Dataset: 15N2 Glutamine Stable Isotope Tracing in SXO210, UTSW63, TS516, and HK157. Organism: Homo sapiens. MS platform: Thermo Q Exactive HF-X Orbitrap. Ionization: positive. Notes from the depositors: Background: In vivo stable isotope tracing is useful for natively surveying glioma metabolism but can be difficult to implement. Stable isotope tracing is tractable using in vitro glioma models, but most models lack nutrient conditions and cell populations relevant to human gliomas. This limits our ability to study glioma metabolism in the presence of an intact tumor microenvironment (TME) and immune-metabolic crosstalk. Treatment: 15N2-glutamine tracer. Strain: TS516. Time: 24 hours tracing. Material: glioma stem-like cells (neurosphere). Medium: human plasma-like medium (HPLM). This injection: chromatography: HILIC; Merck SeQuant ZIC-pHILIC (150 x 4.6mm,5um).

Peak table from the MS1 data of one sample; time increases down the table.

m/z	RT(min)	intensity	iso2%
262.110	8.97	3.9e4	-
436.929	8.97	3.7e4	-
82.052	8.97	3.6e4	-
207.971	8.97	3.4e4	-
199.998	8.97	2.6e4	-
78.769	8.97	2.5e4	-
144.065	8.98	2.3e5	-
668.024	8.98	2.1e5	-
646.041	8.98	1.7e5	-
674.032	8.98	1.2e5	-
442.963	8.98	1.1e5	-
414.947	8.98	9.0e4	-
98.060	8.98	6.5e4	-
760.581	8.98	5.6e4	-
122.078	8.98	5.5e4	-
375.936	8.98	3.8e4	-
166.086	8.98	3.7e4	-
392.983	8.98	3.5e4	-
341.017	8.98	3.3e4	-
331.152	8.98	3.2e4	-
426.989	9.00	3.6e5	-
127.039	9.00	3.4e4	-
160.901	9.02	2.2e5	-
690.005	9.02	1.2e5	-
290.144	9.02	6.8e4	-
122.078	9.02	6.7e4	-
431.933	9.02	6.5e4	-
322.909	9.02	6.0e4	-
338.883	9.02	5.3e4	-
320.872	9.02	5.0e4	-
351.011	9.02	4.7e4	-
197.052	9.02	4.2e4	-
90.074	9.02	4.0e4	-
244.932	9.02	3.6e4	-
306.024	9.02	3.2e4	-
146.980	9.02	3.1e4	-
162.899	9.02	3.1e4	-
187.071	9.02	3.0e4	-
144.927	9.04	4.1e5	-
128.953	9.04	3.7e5	-
387.970	9.04	1.9e5	-
409.951	9.04	1.5e5	-
393.978	9.04	1.3e5	-
94.929	9.04	1.2e5	-
122.107	9.04	6.2e4	-
507.156	9.04	5.5e4	-
321.128	9.04	3.5e4	-
352.053	9.04	3.1e4	-
184.919	9.04	2.7e4	-
349.016	9.06	1.8e5	-
304.898	9.06	6.6e4	-
370.998	9.06	5.4e4	-
415.959	9.06	4.1e4	-
398.849	9.06	3.7e4	-
157.097	9.06	2.7e4	-
382.875	9.06	2.6e4	-
298.943	9.06	2.4e4	-
137.045	9.08	2.0e5	-
349.053	9.08	1.7e5	-
491.182	9.08	8.4e4	-
393.016	9.08	3.0e4	-
425.925	9.08	2.6e4	-
172.096	9.08	2.3e4	-
469.201	9.10	1.4e5	-
371.035	9.10	1.1e5	-
191.066	9.10	8.8e4	-
74.060	9.10	7.8e4	-
387.009	9.10	4.6e4	-
346.040	9.12	3.4e5	-
362.013	9.12	1.6e5	-
368.021	9.12	9.5e4	-
325.061	9.12	8.0e4	-
314.975	9.12	4.5e4	-
300.860	9.12	3.5e4	-
432.085	9.12	3.2e4	-
78.768	9.12	2.7e4	-
611.931	9.12	2.7e4	-
506.012	9.14	4.2e4	-
465.142	9.14	3.9e4	-
132.065	9.16	1.9e5	-
471.999	9.16	1.9e5	-
278.880	9.16	1.5e5	-
205.081	9.16	1.3e5	-
316.864	9.16	8.2e4	-
380.856	9.16	7.4e4	-
125.071	9.16	5.7e4	-
589.948	9.16	4.9e4	-
404.864	9.16	4.6e4	-
372.099	9.16	4.5e4	-
89.034	9.16	4.2e4	-
484.830	9.16	3.7e4	-
491.031	9.16	3.7e4	-
383.216	9.16	3.3e4	-
611.975	9.16	3.1e4	-
122.088	9.16	2.6e4	-
124.058	9.16	2.4e4	-
100.021	9.16	2.4e4	-
211.136	9.16	2.4e4	-
320.973	9.18	3.4e5	-
160.060	9.18	2.8e5	-
278.062	9.18	1.7e5	-
235.091	9.18	1.5e5	-
403.130	9.18	9.0e4	-
85.028	9.18	8.4e4	-
192.032	9.18	8.1e4	-
180.086	9.18	7.4e4	-
710.046	9.18	7.2e4	-
140.010	9.18	7.0e4	-
294.853	9.18	5.4e4	-
565.028	9.18	5.2e4	-
256.927	9.18	5.1e4	-
466.957	9.18	4.7e4	-
269.098	9.18	4.7e4	-
326.887	9.18	4.4e4	-
204.097	9.18	4.0e4	-
855.063	9.18	3.8e4	-
247.092	9.18	3.8e4	-
174.039	9.18	3.6e4	-
149.059	9.18	3.6e4	-
240.924	9.18	3.5e4	-
322.872	9.18	3.4e4	-
509.954	9.18	3.4e4	-
398.838	9.18	3.2e4	-
342.955	9.18	2.6e4	-
326.982	9.18	2.4e4	-
424.947	9.18	2.3e4	-
465.990	9.20	2.4e5	-
298.992	9.20	1.8e5	-
261.036	9.20	1.6e5	-
487.972	9.20	1.5e5	-
174.895	9.20	1.2e5	-
185.041	9.20	9.6e4	-
300.890	9.20	8.2e4	-
336.947	9.20	7.2e4	-
424.957	9.20	6.5e4	-
386.991	9.20	5.5e4	-
177.086	9.20	5.3e4	-
176.961	9.20	4.9e4	-
462.943	9.20	4.5e4	-
309.087	9.20	4.5e4	-
488.002	9.20	4.3e4	-
396.831	9.20	4.3e4	-
456.907	9.20	4.2e4	-
732.029	9.20	3.3e4	-
591.957	9.20	3.3e4	-
145.049	9.20	2.6e4	-
151.115	9.20	2.4e4	-
136.061	9.22	2.7e5	-
262.906	9.22	1.3e5	-
440.932	9.22	8.3e4	-
315.090	9.22	8.2e4	-
202.957	9.22	5.7e4	-
360.995	9.22	4.9e4	-
543.046	9.22	3.7e4	-
280.934	9.22	3.7e4	-
315.093	9.22	3.1e4	-
414.811	9.22	2.4e4	-
429.020	9.24	5.4e4	-
420.837	9.24	4.3e4	-
118.064	9.24	3.6e4	-
342.860	9.24	3.6e4	-
164.091	9.24	3.6e4	-
337.933	9.24	2.7e4	-
315.088	9.26	8.3e4	-
162.033	9.26	3.1e4	-
160.920	9.26	3.1e4	-
338.846	9.26	3.1e4	-
451.001	9.26	3.1e4	-
242.906	9.26	2.9e4	-
351.040	9.26	2.9e4	-
85.076	9.26	2.5e4	-
242.641	9.28	2.4e5	-
164.929	9.28	2.0e5	-
156.040	9.28	3.6e4	-
252.872	9.28	2.9e4	-
340.883	9.28	2.8e4	-
316.836	9.28	2.6e4	-
209.012	9.28	2.6e4	-
390.071	9.28	2.5e4	-
149.023	9.30	2.8e5	-
352.116	9.30	1.8e5	-
437.131	9.30	1.2e5	-
374.097	9.30	5.4e4	-
262.895	9.30	4.6e4	-
459.114	9.30	3.6e4	-
356.857	9.30	3.4e4	-
362.854	9.30	3.3e4	-
386.962	9.30	2.4e4	-
222.087	9.30	2.4e4	-
349.006	9.32	1.5e5	-
305.016	9.32	1.2e5	-
196.877	9.32	1.2e5	-
246.921	9.32	4.7e4	-
484.274	9.32	4.6e4	-
326.998	9.32	4.4e4	-
370.988	9.32	3.1e4	-
324.898	9.32	3.1e4	-
178.022	9.32	2.8e4	-
186.911	9.32	2.6e4	-
112.075	9.32	2.6e4	-
